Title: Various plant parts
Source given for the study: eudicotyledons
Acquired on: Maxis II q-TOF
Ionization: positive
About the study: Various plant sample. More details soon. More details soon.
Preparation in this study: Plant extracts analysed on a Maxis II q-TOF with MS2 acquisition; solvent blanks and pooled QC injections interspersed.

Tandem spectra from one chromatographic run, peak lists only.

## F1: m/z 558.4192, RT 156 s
ms2 <- data.frame(Mz = c(99.082, 115.071, 117.090, 117.112, 175.132, 176.134, 199.055, 233.175, 251.177, 258.150, 291.212, 309.228, 349.262, 367.264, 425.302, 541.392, 542.403, 558.415),
  intensity = c(6, 4, 100, 3, 66, 12, 3, 37, 4, 2, 21, 5, 10, 7, 3, 51, 14, 94))

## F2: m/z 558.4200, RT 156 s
ms2 <- data.frame(Mz = c(87.863, 115.074, 117.090, 123.118, 135.104, 143.106, 147.102, 175.133, 187.161, 233.175, 291.217, 309.224, 349.258, 367.279, 425.313, 541.398, 542.396, 558.415),
  intensity = c(3, 9, 100, 3, 3, 3, 6, 84, 3, 37, 15, 6, 14, 5, 3, 55, 13, 74))

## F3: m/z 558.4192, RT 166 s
ms2 <- data.frame(Mz = c(99.080, 115.075, 117.090, 118.092, 137.098, 159.135, 175.132, 176.134, 233.174, 233.210, 291.215, 349.254, 367.271, 407.299, 425.301, 541.390, 542.391, 558.415),
  intensity = c(4, 3, 100, 3, 5, 4, 83, 6, 37, 4, 26, 12, 7, 3, 3, 44, 13, 75))

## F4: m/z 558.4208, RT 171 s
ms2 <- data.frame(Mz = c(115.073, 117.090, 118.090, 175.133, 176.131, 181.083, 233.173, 234.177, 251.188, 291.218, 292.220, 309.225, 310.216, 349.247, 407.295, 541.387, 542.398, 558.415),
  intensity = c(4, 100, 6, 79, 5, 4, 54, 5, 5, 14, 4, 9, 4, 5, 5, 51, 10, 57))

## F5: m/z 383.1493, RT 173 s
ms2 <- data.frame(Mz = c(107.081, 123.119, 137.058, 151.083, 161.060, 191.132, 199.073, 223.143, 231.083, 235.167, 259.072, 263.108, 291.102, 292.098, 323.125, 349.197, 365.192, 365.248),
  intensity = c(5, 11, 26, 4, 62, 4, 6, 5, 4, 5, 7, 5, 100, 11, 63, 5, 5, 4))

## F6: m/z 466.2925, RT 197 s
ms2 <- data.frame(Mz = c(109.063, 109.100, 119.084, 145.104, 159.082, 159.120, 176.107, 188.105, 204.136, 237.128, 254.154, 294.187, 311.183, 312.197, 313.194, 448.284, 449.275, 466.294),
  intensity = c(4, 5, 2, 2, 2, 2, 2, 4, 2, 2, 3, 4, 2, 25, 2, 17, 3, 100))

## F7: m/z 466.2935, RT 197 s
ms2 <- data.frame(Mz = c(109.063, 109.100, 145.100, 161.101, 162.090, 176.105, 188.108, 235.147, 237.126, 276.178, 294.185, 295.168, 311.189, 312.193, 313.196, 448.281, 449.289, 466.294),
  intensity = c(3, 9, 2, 2, 3, 3, 4, 2, 2, 2, 9, 2, 3, 32, 4, 16, 4, 100))

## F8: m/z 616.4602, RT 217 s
ms2 <- data.frame(Mz = c(73.029, 99.083, 101.093, 117.090, 147.118, 157.123, 175.133, 176.140, 233.170, 234.178, 291.222, 349.261, 407.305, 425.299, 465.348, 599.435, 600.427, 616.456),
  intensity = c(4, 16, 8, 88, 6, 4, 100, 4, 26, 6, 4, 9, 7, 4, 6, 34, 10, 47))

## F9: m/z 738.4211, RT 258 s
ms2 <- data.frame(Mz = c(137.134, 191.034, 191.066, 219.062, 223.060, 224.065, 233.078, 237.081, 315.194, 315.234, 316.202, 329.178, 343.191, 344.197, 360.210, 361.203, 378.225, 379.231),
  intensity = c(3, 5, 3, 12, 18, 3, 3, 3, 39, 4, 5, 4, 66, 5, 5, 21, 100, 11))

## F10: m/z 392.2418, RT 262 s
ms2 <- data.frame(Mz = c(81.071, 95.087, 149.022, 161.061, 167.036, 201.093, 219.103, 245.120, 259.135, 269.186, 297.183, 298.186, 315.194, 316.199, 357.195, 357.263, 375.213, 375.274),
  intensity = c(4, 3, 27, 3, 5, 6, 15, 4, 3, 7, 32, 3, 100, 14, 4, 3, 16, 3))

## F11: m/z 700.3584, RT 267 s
ms2 <- data.frame(Mz = c(93.072, 173.096, 188.838, 201.122, 207.144, 211.147, 215.080, 221.118, 279.189, 289.171, 303.190, 399.165, 594.204, 604.311, 610.341, 690.957, 695.710, 700.359),
  intensity = c(1, 1, 1, 1, 2, 1, 1, 1, 1, 2, 1, 1, 1, 1, 1, 1, 1, 100))

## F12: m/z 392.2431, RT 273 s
ms2 <- data.frame(Mz = c(95.085, 109.097, 123.115, 135.117, 149.024, 167.030, 189.160, 219.103, 220.107, 255.137, 259.132, 269.193, 297.186, 297.222, 298.188, 315.194, 316.197, 375.214),
  intensity = c(3, 2, 4, 3, 14, 4, 3, 24, 2, 3, 4, 4, 29, 4, 4, 100, 14, 20))

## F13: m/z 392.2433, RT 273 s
ms2 <- data.frame(Mz = c(119.085, 149.023, 150.029, 167.032, 191.104, 201.086, 205.089, 219.099, 241.119, 245.117, 255.138, 269.190, 297.187, 298.186, 315.194, 316.196, 333.202, 375.217),
  intensity = c(3, 16, 4, 5, 3, 8, 3, 25, 4, 3, 4, 3, 28, 8, 100, 16, 3, 23))

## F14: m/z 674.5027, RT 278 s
ms2 <- data.frame(Mz = c(115.075, 117.092, 118.100, 175.132, 211.119, 233.176, 251.190, 279.161, 291.218, 309.224, 331.257, 349.252, 354.251, 407.308, 465.347, 657.468, 658.471, 674.495),
  intensity = c(8, 72, 8, 100, 3, 20, 6, 4, 18, 8, 3, 10, 5, 5, 6, 32, 6, 72))

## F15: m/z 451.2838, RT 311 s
ms2 <- data.frame(Mz = c(95.084, 109.064, 109.100, 121.101, 135.080, 137.096, 139.113, 145.100, 147.079, 161.096, 163.110, 183.116, 201.126, 213.126, 227.142, 251.199, 433.274, 451.279),
  intensity = c(24, 36, 73, 39, 24, 23, 34, 35, 35, 30, 24, 24, 21, 26, 22, 31, 60, 100))

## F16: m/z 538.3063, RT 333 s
ms2 <- data.frame(Mz = c(75.897, 102.093, 145.107, 153.051, 161.100, 175.141, 181.125, 205.125, 209.096, 211.204, 263.178, 347.245, 389.662, 457.361, 496.345, 497.339, 503.319, 538.305),
  intensity = c(1, 1, 1, 1, 1, 1, 1, 1, 1, 1, 1, 1, 1, 1, 1, 1, 1, 100))

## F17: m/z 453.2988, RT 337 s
ms2 <- data.frame(Mz = c(121.100, 125.059, 133.100, 145.098, 149.092, 163.115, 171.119, 181.122, 182.125, 189.123, 201.126, 259.174, 273.187, 303.194, 417.272, 435.284, 436.302, 453.296),
  intensity = c(9, 10, 6, 5, 6, 11, 4, 100, 8, 4, 5, 7, 4, 11, 7, 36, 9, 80))

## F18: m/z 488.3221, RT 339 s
ms2 <- data.frame(Mz = c(97.028, 127.038, 139.037, 157.044, 243.211, 261.219, 279.231, 399.245, 417.259, 435.270, 453.283, 453.330, 454.288, 469.329, 470.333, 470.370, 471.342, 488.323),
  intensity = c(7, 6, 17, 7, 8, 20, 7, 6, 8, 11, 100, 26, 11, 6, 6, 5, 26, 31))

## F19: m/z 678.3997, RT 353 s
ms2 <- data.frame(Mz = c(95.084, 109.099, 137.132, 151.151, 163.038, 181.049, 207.066, 231.101, 249.114, 275.124, 285.187, 295.169, 313.178, 330.206, 331.190, 332.195, 348.215, 349.208),
  intensity = c(4, 3, 11, 4, 3, 5, 4, 6, 8, 3, 4, 7, 19, 4, 100, 15, 25, 8))

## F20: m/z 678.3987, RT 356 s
ms2 <- data.frame(Mz = c(137.132, 149.132, 151.147, 181.051, 193.050, 195.065, 231.102, 235.094, 249.111, 295.168, 313.179, 314.177, 330.209, 331.191, 331.236, 332.192, 348.216, 349.207),
  intensity = c(10, 3, 5, 4, 3, 3, 4, 3, 8, 5, 21, 3, 3, 100, 5, 11, 22, 6))

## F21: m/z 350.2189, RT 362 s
ms2 <- data.frame(Mz = c(137.132, 138.136, 165.052, 192.068, 193.051, 231.101, 232.103, 249.113, 250.114, 286.187, 296.169, 297.170, 313.180, 314.180, 315.183, 331.191, 332.192, 333.195),
  intensity = c(8, 7, 6, 8, 10, 9, 8, 6, 6, 11, 16, 6, 13, 44, 10, 57, 100, 33))

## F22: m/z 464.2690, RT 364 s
ms2 <- data.frame(Mz = c(85.068, 119.086, 123.119, 133.110, 137.094, 168.063, 177.091, 209.157, 283.124, 411.314, 429.285, 429.329, 430.269, 447.300, 464.268),
  intensity = c(1, 1, 1, 1, 1, 1, 1, 1, 1, 1, 1, 2, 1, 1, 100))

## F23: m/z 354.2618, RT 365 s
ms2 <- data.frame(Mz = c(137.100, 147.078, 182.116, 183.101, 183.111, 183.122, 196.132, 200.129, 201.128, 224.127, 242.138, 243.139, 294.245, 312.252, 313.256, 336.259, 336.287, 354.265),
  intensity = c(6, 4, 36, 8, 10, 8, 13, 40, 4, 28, 54, 4, 6, 100, 11, 8, 5, 94))

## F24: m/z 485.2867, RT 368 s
ms2 <- data.frame(Mz = c(109.064, 109.103, 135.081, 137.098, 145.100, 149.097, 157.098, 171.118, 183.117, 195.120, 201.128, 209.137, 213.127, 253.160, 261.217, 271.168, 450.281, 469.334),
  intensity = c(53, 54, 30, 26, 26, 61, 32, 29, 39, 33, 26, 28, 44, 36, 38, 41, 100, 27))

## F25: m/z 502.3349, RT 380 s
ms2 <- data.frame(Mz = c(109.101, 123.115, 135.113, 137.097, 145.097, 161.132, 243.210, 261.220, 262.223, 323.257, 324.261, 405.261, 423.270, 449.268, 467.282, 468.284, 485.316, 502.335),
  intensity = c(9, 5, 5, 5, 4, 5, 14, 57, 6, 100, 13, 7, 5, 5, 16, 4, 6, 12))

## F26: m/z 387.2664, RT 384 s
ms2 <- data.frame(Mz = c(123.080, 147.117, 158.109, 159.115, 173.134, 195.112, 197.136, 199.148, 207.113, 209.148, 213.120, 229.161, 237.161, 261.221, 263.178, 275.182, 353.261, 387.268),
  intensity = c(66, 46, 43, 46, 70, 51, 69, 53, 60, 59, 46, 53, 82, 44, 59, 59, 66, 100))

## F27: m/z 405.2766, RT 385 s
ms2 <- data.frame(Mz = c(121.103, 145.102, 149.098, 157.101, 171.116, 173.133, 183.118, 197.131, 199.145, 207.138, 209.132, 210.139, 221.130, 237.166, 249.160, 313.211, 387.272, 405.278),
  intensity = c(48, 49, 79, 65, 54, 73, 51, 72, 68, 58, 66, 56, 50, 53, 69, 56, 73, 100))

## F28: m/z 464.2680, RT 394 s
ms2 <- data.frame(Mz = c(109.101, 123.114, 126.055, 149.091, 156.102, 161.096, 168.063, 169.099, 233.149, 303.043, 415.244, 427.350, 429.279, 429.326, 445.377, 447.305, 447.346, 464.268),
  intensity = c(2, 3, 2, 1, 1, 1, 1, 1, 1, 1, 1, 1, 1, 2, 1, 1, 1, 100))

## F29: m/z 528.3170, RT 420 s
ms2 <- data.frame(Mz = c(82.074, 109.075, 136.062, 168.105, 175.127, 183.132, 268.125, 280.151, 298.166, 340.175, 396.258, 528.319),
  intensity = c(2, 2, 100, 2, 2, 3, 2, 9, 3, 3, 2, 98))

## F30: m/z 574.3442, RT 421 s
ms2 <- data.frame(Mz = c(117.053, 146.092, 149.023, 150.031, 167.033, 177.112, 190.122, 205.087, 206.089, 212.127, 223.096, 261.221, 279.158, 280.164, 335.256, 353.264, 377.266, 395.277),
  intensity = c(8, 6, 100, 5, 3, 3, 3, 63, 3, 3, 7, 23, 92, 10, 12, 4, 9, 7))

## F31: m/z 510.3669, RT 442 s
ms2 <- data.frame(Mz = c(91.040, 95.087, 137.131, 141.163, 145.050, 239.237, 240.239, 313.273, 314.277, 331.283, 332.285, 401.285, 474.357, 492.369),
  intensity = c(2, 3, 3, 3, 3, 19, 4, 62, 10, 100, 14, 7, 3, 16))

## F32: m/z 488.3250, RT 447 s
ms2 <- data.frame(Mz = c(89.060, 133.081, 177.119, 195.122, 285.282, 391.341, 392.340, 408.366, 409.373, 435.326, 436.341, 453.337, 454.336, 470.328, 471.348, 472.348),
  intensity = c(8, 3, 4, 15, 2, 100, 11, 14, 3, 7, 2, 9, 4, 3, 14, 3))

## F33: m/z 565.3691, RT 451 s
ms2 <- data.frame(Mz = c(71.085, 85.030, 109.106, 123.119, 125.133, 130.051, 145.050, 148.061, 165.129, 221.225, 239.235, 240.239, 323.204, 359.274, 368.277, 386.289, 387.289, 548.351),
  intensity = c(2, 4, 3, 2, 3, 6, 7, 9, 3, 2, 45, 6, 2, 3, 2, 100, 14, 7))

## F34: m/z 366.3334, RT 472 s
ms2 <- data.frame(Mz = c(82.070, 91.052, 93.067, 95.086, 97.101, 165.127, 251.197, 258.210, 307.261, 308.265, 349.306, 366.335),
  intensity = c(1, 1, 2, 5, 1, 1, 1, 1, 49, 9, 1, 100))

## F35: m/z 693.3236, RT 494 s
ms2 <- data.frame(Mz = c(271.060, 272.063, 693.324),
  intensity = c(100, 11, 14))

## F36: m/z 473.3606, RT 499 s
ms2 <- data.frame(Mz = c(121.099, 125.096, 133.099, 143.105, 193.156, 201.163, 205.157, 211.169, 221.167, 235.167, 395.290, 421.345, 437.340, 438.346, 439.357, 455.351, 456.349, 473.357),
  intensity = c(12, 16, 12, 25, 11, 9, 33, 24, 8, 8, 8, 7, 51, 9, 27, 55, 15, 100))

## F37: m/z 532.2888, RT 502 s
ms2 <- data.frame(Mz = c(123.088, 161.090, 199.081, 225.118, 237.127, 239.104, 239.141, 249.165, 253.120, 267.170, 277.156, 295.169, 296.165, 313.177, 337.177, 355.188, 395.227, 532.286),
  intensity = c(4, 4, 4, 5, 4, 7, 4, 5, 6, 25, 22, 100, 6, 19, 25, 14, 5, 6))

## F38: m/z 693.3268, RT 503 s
ms2 <- data.frame(Mz = c(271.060, 272.063, 693.326),
  intensity = c(100, 10, 20))

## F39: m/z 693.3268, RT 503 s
ms2 <- data.frame(Mz = c(271.060, 272.062, 693.325),
  intensity = c(100, 11, 21))

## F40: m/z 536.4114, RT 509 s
ms2 <- data.frame(Mz = c(109.099, 121.104, 147.133, 165.115, 371.322, 409.329, 410.330, 427.344, 428.337, 495.340, 496.350, 501.325, 501.376, 502.377),
  intensity = c(3, 3, 2, 2, 7, 44, 4, 26, 3, 27, 3, 2, 100, 15))

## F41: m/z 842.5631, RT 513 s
ms2 <- data.frame(Mz = c(229.143, 261.222, 269.171, 269.212, 275.202, 333.241, 335.257, 336.266, 349.234, 367.247, 489.355, 529.382, 530.389, 569.418, 609.446, 610.453, 627.457, 628.454),
  intensity = c(29, 8, 11, 5, 6, 5, 100, 13, 11, 9, 18, 24, 8, 16, 21, 10, 22, 7))

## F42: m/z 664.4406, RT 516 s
ms2 <- data.frame(Mz = c(95.087, 145.099, 147.115, 149.100, 167.107, 171.116, 181.123, 189.089, 189.127, 190.133, 191.143, 197.133, 207.139, 225.145, 369.248, 387.254, 405.279, 423.276),
  intensity = c(5, 8, 10, 4, 3, 4, 6, 2, 100, 7, 2, 3, 28, 5, 3, 4, 4, 6))

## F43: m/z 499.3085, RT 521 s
ms2 <- data.frame(Mz = c(121.103, 123.079, 123.118, 157.103, 181.124, 211.150, 213.165, 229.154, 241.159, 242.160, 243.138, 253.194, 271.205, 281.189, 299.203, 439.284, 440.288, 453.228),
  intensity = c(14, 22, 7, 6, 13, 9, 6, 7, 38, 6, 6, 8, 10, 18, 38, 100, 20, 11))

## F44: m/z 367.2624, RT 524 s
ms2 <- data.frame(Mz = c(109.100, 119.085, 121.101, 131.085, 133.101, 135.116, 145.100, 149.095, 157.101, 159.117, 161.095, 173.132, 175.147, 187.147, 209.132, 227.142, 349.251, 367.264),
  intensity = c(53, 82, 78, 60, 77, 42, 98, 45, 74, 59, 100, 52, 44, 60, 56, 52, 89, 52))

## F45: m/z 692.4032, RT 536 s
ms2 <- data.frame(Mz = c(85.027, 105.071, 109.069, 111.085, 124.119, 139.114, 147.115, 167.105, 181.129, 183.097, 196.124, 261.231, 271.060, 326.262, 332.232, 405.245, 519.294, 692.406),
  intensity = c(2, 2, 2, 2, 2, 3, 2, 2, 3, 2, 3, 2, 27, 2, 3, 2, 3, 100))

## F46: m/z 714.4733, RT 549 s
ms2 <- data.frame(Mz = c(81.073, 95.089, 107.087, 123.115, 147.118, 149.129, 165.133, 171.114, 181.121, 239.162, 241.180, 333.239, 335.257, 336.259, 425.343, 499.377, 517.386, 518.392),
  intensity = c(3, 4, 4, 4, 3, 4, 9, 4, 3, 14, 12, 4, 31, 5, 5, 16, 100, 25))

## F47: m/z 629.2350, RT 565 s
ms2 <- data.frame(Mz = c(161.139, 173.132, 260.161, 320.182, 380.201, 381.213, 395.367, 396.367, 413.378, 414.376, 553.221, 554.224, 597.206, 598.207, 629.234),
  intensity = c(2, 2, 3, 2, 3, 2, 10, 5, 20, 10, 100, 19, 9, 3, 43))

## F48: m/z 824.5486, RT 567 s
ms2 <- data.frame(Mz = c(93.070, 95.086, 109.101, 121.101, 159.117, 161.133, 187.148, 189.160, 197.137, 229.190, 259.204, 333.239, 335.256, 351.264, 609.451, 610.454, 771.510, 772.502),
  intensity = c(6, 4, 4, 5, 6, 4, 5, 4, 4, 3, 5, 5, 6, 3, 100, 31, 11, 6))

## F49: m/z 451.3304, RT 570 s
ms2 <- data.frame(Mz = c(95.087, 109.103, 121.067, 133.105, 151.117, 159.126, 181.105, 181.119, 187.112, 197.135, 213.128, 236.157, 243.135, 263.171, 281.185, 415.347, 417.322, 433.289),
  intensity = c(43, 34, 24, 21, 18, 19, 31, 31, 16, 18, 15, 17, 27, 45, 100, 21, 17, 23))

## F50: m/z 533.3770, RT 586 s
ms2 <- data.frame(Mz = c(85.027, 95.083, 116.071, 127.039, 145.048, 239.236, 240.242, 257.245, 275.261, 278.243, 279.249, 327.289, 327.348, 328.294, 354.298, 355.301),
  intensity = c(2, 3, 8, 5, 13, 44, 5, 12, 3, 18, 2, 100, 3, 12, 28, 3))

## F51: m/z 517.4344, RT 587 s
ms2 <- data.frame(Mz = c(163.072, 163.931, 177.167, 187.146, 205.162, 217.196, 237.155, 256.261, 384.300, 439.359, 440.363, 457.366, 477.336, 483.326, 483.373, 500.357, 501.355, 517.430),
  intensity = c(15, 16, 17, 22, 15, 32, 17, 29, 18, 65, 16, 100, 18, 16, 22, 31, 21, 97))

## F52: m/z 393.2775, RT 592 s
ms2 <- data.frame(Mz = c(107.085, 119.085, 121.101, 133.101, 135.116, 145.101, 157.100, 159.116, 161.096, 171.116, 173.132, 175.111, 175.147, 185.133, 187.149, 201.162, 375.270, 393.282),
  intensity = c(42, 69, 40, 48, 44, 100, 85, 81, 50, 42, 54, 39, 35, 31, 43, 47, 32, 58))

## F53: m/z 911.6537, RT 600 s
ms2 <- data.frame(Mz = c(84.046, 101.071, 268.224, 327.208, 396.287, 509.370, 510.374, 594.421, 595.424, 663.446, 664.456, 681.451, 682.466, 776.526, 777.527, 794.534, 795.542, 911.653),
  intensity = c(4, 26, 6, 6, 41, 44, 7, 100, 21, 17, 5, 18, 7, 69, 22, 38, 8, 10))

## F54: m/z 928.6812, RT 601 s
ms2 <- data.frame(Mz = c(101.069, 214.156, 396.288, 414.226, 509.367, 510.389, 569.424, 594.421, 595.426, 663.438, 664.454, 681.451, 776.529, 777.523, 794.535, 795.541, 911.659, 912.654),
  intensity = c(23, 3, 21, 3, 28, 4, 5, 100, 30, 12, 4, 29, 60, 17, 65, 23, 41, 19))

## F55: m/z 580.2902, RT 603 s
ms2 <- data.frame(Mz = c(131.047, 137.061, 163.075, 164.076, 237.085, 245.079, 249.091, 281.148, 285.116, 305.100, 305.152, 309.146, 341.174, 342.177, 471.215, 471.268, 472.219, 563.262),
  intensity = c(33, 10, 90, 7, 9, 22, 18, 12, 6, 8, 30, 23, 52, 10, 100, 8, 14, 18))

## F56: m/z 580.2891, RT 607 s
ms2 <- data.frame(Mz = c(131.048, 137.060, 151.075, 163.075, 231.064, 237.089, 245.079, 249.089, 271.093, 281.152, 291.136, 305.104, 305.153, 309.145, 341.172, 471.213, 472.216, 563.262),
  intensity = c(26, 11, 14, 100, 10, 15, 16, 11, 9, 9, 9, 10, 56, 19, 72, 86, 19, 13))

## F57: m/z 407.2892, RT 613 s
ms2 <- data.frame(Mz = c(81.071, 95.084, 109.100, 123.118, 147.118, 149.024, 149.099, 159.116, 161.135, 167.034, 173.134, 187.145, 203.180, 241.243, 261.222, 390.259, 391.266, 407.287),
  intensity = c(13, 26, 11, 8, 6, 35, 7, 9, 6, 8, 7, 7, 10, 6, 7, 100, 14, 65))

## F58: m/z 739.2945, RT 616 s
ms2 <- data.frame(Mz = c(95.048, 109.101, 119.088, 163.153, 181.130, 201.163, 261.161, 282.279, 283.274, 353.266, 353.325, 354.269, 409.252, 417.111, 426.194, 490.305, 721.283, 739.296),
  intensity = c(2, 5, 3, 2, 2, 3, 2, 10, 3, 71, 5, 11, 34, 2, 4, 2, 2, 100))

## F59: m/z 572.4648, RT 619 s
ms2 <- data.frame(Mz = c(161.059, 179.070, 180.073, 282.277, 291.194),
  intensity = c(36, 100, 5, 10, 11))

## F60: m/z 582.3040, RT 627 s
ms2 <- data.frame(Mz = c(131.049, 137.059, 147.118, 151.075, 163.076, 165.092, 213.090, 231.065, 245.077, 282.254, 305.101, 343.187, 427.136, 445.236, 455.224, 473.230, 474.227, 565.275),
  intensity = c(31, 23, 6, 22, 100, 7, 12, 11, 29, 7, 18, 11, 10, 6, 10, 84, 15, 9))

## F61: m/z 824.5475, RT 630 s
ms2 <- data.frame(Mz = c(119.082, 135.120, 275.197, 276.198, 291.198, 333.236, 335.255, 336.257, 349.235, 351.250, 353.263, 555.396, 609.446, 610.458, 626.451, 627.459, 628.458, 771.499),
  intensity = c(7, 7, 16, 6, 7, 12, 100, 11, 27, 12, 5, 13, 58, 17, 8, 54, 8, 8))

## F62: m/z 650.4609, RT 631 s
ms2 <- data.frame(Mz = c(109.101, 119.083, 133.100, 135.115, 137.096, 175.148, 193.158, 211.168, 212.171),
  intensity = c(9, 4, 4, 12, 3, 13, 19, 100, 7))

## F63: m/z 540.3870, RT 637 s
ms2 <- data.frame(Mz = c(81.072, 109.103, 223.157, 259.205, 261.222, 291.231, 303.233, 313.180, 327.233, 341.254, 351.230, 359.262, 369.241, 387.253, 388.251, 405.260, 406.263, 423.273),
  intensity = c(16, 23, 11, 12, 24, 15, 19, 14, 13, 13, 18, 12, 45, 61, 14, 100, 21, 77))

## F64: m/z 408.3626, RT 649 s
ms2 <- data.frame(Mz = c(81.070, 89.060, 95.084, 97.101, 107.069, 121.099, 127.148, 133.085, 151.097, 177.112, 195.122, 197.227, 285.275, 334.166, 347.313, 391.340, 392.345, 408.366),
  intensity = c(4, 28, 3, 3, 4, 4, 4, 28, 3, 12, 49, 3, 6, 4, 3, 100, 15, 6))

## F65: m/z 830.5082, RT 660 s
ms2 <- data.frame(Mz = c(85.065, 85.078, 123.080, 165.086, 165.127, 173.130, 191.142, 195.173, 265.234, 271.195, 276.277, 312.190, 313.121, 376.317, 388.243, 751.080, 827.366, 830.513),
  intensity = c(1, 2, 2, 1, 2, 2, 2, 2, 2, 2, 2, 2, 2, 3, 2, 2, 2, 100))

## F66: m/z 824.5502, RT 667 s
ms2 <- data.frame(Mz = c(227.127, 229.143, 257.192, 261.222, 267.156, 275.201, 276.209, 335.258, 336.259, 349.236, 350.241, 489.359, 490.359, 529.390, 609.448, 610.450, 627.461, 628.463),
  intensity = c(22, 37, 7, 24, 7, 34, 6, 100, 18, 46, 12, 33, 7, 19, 48, 13, 31, 10))

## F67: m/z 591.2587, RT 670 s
ms2 <- data.frame(Mz = c(161.101, 169.116, 205.196, 239.085, 423.349, 425.358, 530.227, 531.233, 532.242, 573.372, 574.390, 591.257),
  intensity = c(1, 1, 1, 1, 1, 1, 1, 1, 1, 1, 1, 100))

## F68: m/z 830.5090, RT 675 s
ms2 <- data.frame(Mz = c(91.054, 93.072, 101.025, 123.115, 133.100, 145.103, 147.111, 159.118, 198.161, 309.215, 355.254, 396.195, 520.301, 734.409, 744.431, 765.448, 828.526, 830.508),
  intensity = c(1, 1, 1, 1, 1, 1, 1, 1, 1, 1, 1, 1, 1, 1, 1, 1, 1, 100))

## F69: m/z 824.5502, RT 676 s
ms2 <- data.frame(Mz = c(229.142, 261.219, 269.173, 275.201, 309.206, 335.257, 336.260, 349.235, 489.352, 515.368, 529.387, 530.389, 569.416, 570.421, 609.448, 610.450, 627.456, 628.462),
  intensity = c(6, 8, 11, 19, 9, 100, 14, 30, 8, 6, 31, 6, 26, 7, 32, 9, 20, 5))

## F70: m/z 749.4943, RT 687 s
ms2 <- data.frame(Mz = c(85.032, 95.086, 109.100, 148.060, 177.162, 191.181, 203.180, 205.194, 217.195, 272.149, 324.180, 352.215, 366.229, 488.336, 570.415, 571.419, 732.465, 749.497),
  intensity = c(4, 5, 7, 5, 4, 10, 9, 23, 17, 5, 5, 5, 18, 5, 100, 26, 7, 26))

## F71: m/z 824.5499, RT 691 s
ms2 <- data.frame(Mz = c(229.147, 255.159, 261.221, 269.175, 270.178, 275.200, 335.257, 336.258, 349.237, 367.247, 489.354, 515.368, 529.388, 530.390, 547.396, 609.450, 627.460, 628.466),
  intensity = c(13, 12, 16, 65, 6, 23, 100, 9, 28, 12, 11, 15, 92, 16, 10, 25, 35, 7))

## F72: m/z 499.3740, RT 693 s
ms2 <- data.frame(Mz = c(190.122, 208.130, 218.121, 236.129, 237.127, 254.140, 255.141, 310.201, 311.205, 366.262, 422.321, 440.319, 441.362, 482.348, 483.339, 499.370),
  intensity = c(2, 3, 3, 54, 2, 53, 5, 100, 12, 2, 8, 2, 3, 6, 3, 12))

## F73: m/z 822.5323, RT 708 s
ms2 <- data.frame(Mz = c(149.130, 261.219, 273.181, 291.195, 327.191, 333.244, 335.256, 336.263, 347.224, 365.230, 366.241, 383.223, 529.392, 625.441, 626.451, 643.420, 643.431, 643.448),
  intensity = c(6, 4, 9, 36, 5, 7, 100, 11, 4, 51, 4, 4, 5, 52, 16, 10, 14, 10))

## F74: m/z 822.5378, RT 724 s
ms2 <- data.frame(Mz = c(109.102, 236.164, 243.214, 261.220, 273.184, 291.194, 292.198, 317.247, 333.248, 335.256, 336.259, 365.234, 366.233, 545.378, 607.426, 625.441, 626.445, 643.449),
  intensity = c(4, 4, 5, 10, 14, 29, 18, 7, 4, 96, 9, 100, 14, 5, 8, 68, 21, 10))
